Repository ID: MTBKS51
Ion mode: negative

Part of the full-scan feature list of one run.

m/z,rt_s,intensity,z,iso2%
117.931,877,5.4e1,-,-
451.349,877,2.4e1,-,-
655.422,878,4.5e1,-,-
656.442,878,2.4e1,-,-
926.252,878,8.1e0,-,-
184.863,878,1.3e1,-,-
176.859,878,1.2e1,-,-
706.466,879,2.3e1,-,-
114.940,879,2.7e1,-,-
217.867,879,1.0e1,-,-
127.937,879,9.1e0,-,-
136.898,880,1.4e1,-,-
146.931,880,1.1e1,-,-
101.933,881,2.8e1,-,-
200.862,881,5.2e1,-,-
697.502,882,2.5e1,-,-
117.933,882,4.6e1,-,-
409.253,882,2.7e1,-,-
128.932,882,9.1e0,-,-
840.485,883,1.1e1,-,-
1119.878,885,7.1e0,-,-
176.866,886,1.4e1,-,-
937.438,886,1.0e1,-,-
137.010,887,1.1e1,-,-
172.868,887,1.5e1,-,-
838.493,888,5.6e1,-,-
118.932,888,1.4e1,-,-
270.876,888,7.1e0,-,-
134.899,888,3.2e1,-,-
117.932,889,5.4e1,-,-
113.928,889,2.4e1,-,-
146.934,889,1.6e1,-,-
486.289,889,1.1e1,-,-
805.423,889,9.1e0,-,-
707.492,890,1.3e1,-,-
698.480,890,1.4e1,-,-
216.859,891,2.4e1,-,-
145.929,891,1.4e1,-,-
118.927,892,1.9e1,-,-
437.344,892,1.6e1,-,-
142.941,892,1.2e1,-,-
811.432,892,1.2e1,-,-
274.792,892,2.7e1,-,-
189.858,892,1.5e1,-,-
485.288,894,3.3e1,-,-
1134.852,894,1.4e1,-,-
451.341,894,3.8e1,-,-
174.870,894,3.6e1,-,-
172.870,894,1.3e1,-,-
102.940,895,2.9e1,-,-
283.790,895,1.3e1,-,-
184.865,896,1.6e1,-,-
176.865,896,2.1e1,-,-
136.895,897,1.5e1,-,-
705.461,898,4.6e1,1,-
711.552,898,1.0e1,-,-
485.295,899,4.0e1,-,-
173.937,899,1.0e1,-,-
216.853,899,3.7e1,-,-
839.481,899,2.7e1,1,-
141.930,900,1.4e1,-,-
465.341,900,2.9e1,-,-
981.835,901,7.1e0,-,-
102.937,901,2.7e1,-,-
572.441,902,1.4e1,-,-
325.190,903,3.6e1,-,-
670.513,903,1.5e1,-,-
847.498,903,1.0e1,-,-
146.930,904,1.0e1,-,-
290.789,905,2.3e1,-,-
216.859,905,5.2e1,-,-
134.897,905,3.2e1,-,-
142.945,905,1.3e1,-,-
697.504,906,3.3e1,-,-
951.800,907,1.5e1,-,-
592.644,908,1.7e1,-,-
169.879,908,1.7e1,-,-
217.860,908,2.2e1,-,-
201.862,909,3.4e1,-,-
925.225,909,1.9e1,-,-
979.798,909,1.8e1,-,-
112.989,909,4.2e1,-,-
685.506,909,3.3e1,-,-
465.352,909,3.2e1,-,-
272.801,909,2.5e1,-,-
713.201,909,2.4e1,-,-
465.344,910,3.9e1,-,-
174.870,910,3.5e1,-,-
197.862,910,1.9e1,-,-
531.116,910,1.6e1,-,-
669.491,910,2.4e1,-,-
822.543,910,1.5e1,-,-
812.435,910,1.1e1,-,-
965.815,911,3.8e1,-,-
705.452,912,5.0e1,-,-
102.937,912,2.3e1,-,-
670.519,912,2.1e1,-,-
297.788,912,1.2e1,-,-
145.932,912,1.7e1,-,-
134.899,913,2.7e1,-,-
805.631,913,2.3e1,-,-
706.457,913,2.4e1,-,-
172.876,913,1.3e1,-,-
125.932,914,5.1e1,-,-
118.933,914,3.8e1,-,-
706.470,914,2.9e1,-,-
276.796,914,2.4e1,-,-
176.868,914,2.2e1,-,-
1121.863,914,1.4e1,-,-
838.489,915,5.4e1,-,-
795.545,915,4.5e1,-,-
274.793,915,4.4e1,-,-
374.722,915,2.5e1,-,-
383.704,915,1.6e1,-,-
113.929,915,3.4e1,-,-
966.809,916,3.1e1,-,-
1134.864,916,3.0e1,-,-
169.881,916,1.4e1,-,-
145.928,916,2.1e1,-,-
197.867,916,2.0e1,-,-
102.934,916,1.9e1,-,-
272.797,917,2.9e1,-,-
358.724,917,1.5e1,-,-
127.935,917,1.5e1,-,-
146.933,917,1.2e1,-,-
713.192,918,2.1e1,-,-
461.122,918,4.6e1,-,-
198.869,918,1.6e1,-,-
126.934,918,9.1e0,-,-
465.352,919,3.9e1,-,-
462.125,919,2.5e1,-,-
272.791,919,2.5e1,-,-
763.597,919,2.2e1,-,-
316.784,919,1.8e1,-,-
720.534,919,1.7e1,-,-
216.860,920,6.3e1,-,-
839.515,920,3.6e1,-,-
290.793,921,2.4e1,-,-
1105.861,921,2.0e1,-,-
102.939,921,1.9e1,-,-
437.351,921,1.7e1,-,-
705.461,922,4.6e1,-,-
1133.870,922,3.4e1,-,-
479.366,922,2.4e1,-,-
141.928,922,1.1e1,-,-
465.341,923,4.1e1,-,-
979.789,923,2.7e1,-,-
713.198,923,2.5e1,-,-
572.426,923,1.8e1,-,-
768.491,923,1.0e1,-,-
114.938,923,5.2e1,-,-
275.791,923,1.7e1,-,-
822.533,923,9.1e0,-,-
797.543,924,1.6e1,-,-
711.505,924,5.0e1,-,-
485.290,924,4.8e1,-,-
174.869,924,3.4e1,-,-
290.792,924,2.0e1,-,-
705.482,925,5.0e1,-,-
184.870,925,3.2e1,-,-
283.782,925,2.0e1,-,-
803.536,925,1.6e1,-,-
641.426,925,4.0e1,-,-
713.177,925,3.3e1,-,-
272.796,925,2.9e1,-,-
293.181,925,2.1e1,-,-
160.920,925,1.4e1,-,-
374.726,926,2.9e1,-,-
316.785,927,2.0e1,-,-
396.275,927,3.0e1,-,-
1135.885,927,2.0e1,-,-
811.445,927,1.6e1,-,-
358.720,927,1.1e1,-,-
126.933,927,1.0e1,-,-
669.505,928,3.5e1,-,-
820.490,928,1.5e1,-,-
707.476,929,2.2e1,-,-
807.614,929,1.2e1,-,-
697.496,929,4.1e1,-,-
712.511,929,3.4e1,-,-
141.928,929,1.4e1,-,-
1120.864,930,2.9e1,-,-
112.988,930,5.7e1,-,-
276.792,930,2.9e1,-,-
174.866,931,3.4e1,-,-
325.185,931,2.0e1,-,-
486.295,931,1.2e1,-,-
1134.865,931,3.4e1,-,-
951.782,931,2.6e1,-,-
198.870,931,2.0e1,-,-
871.656,931,1.6e1,-,-
642.425,931,1.5e1,-,-
136.898,931,1.3e1,-,-
201.863,932,4.2e1,-,-
299.790,932,2.3e1,-,-
966.802,932,4.1e1,1,-
713.193,932,3.3e1,-,-
437.348,932,3.1e1,-,-
101.935,933,5.3e1,-,-
1047.804,933,1.1e1,-,-
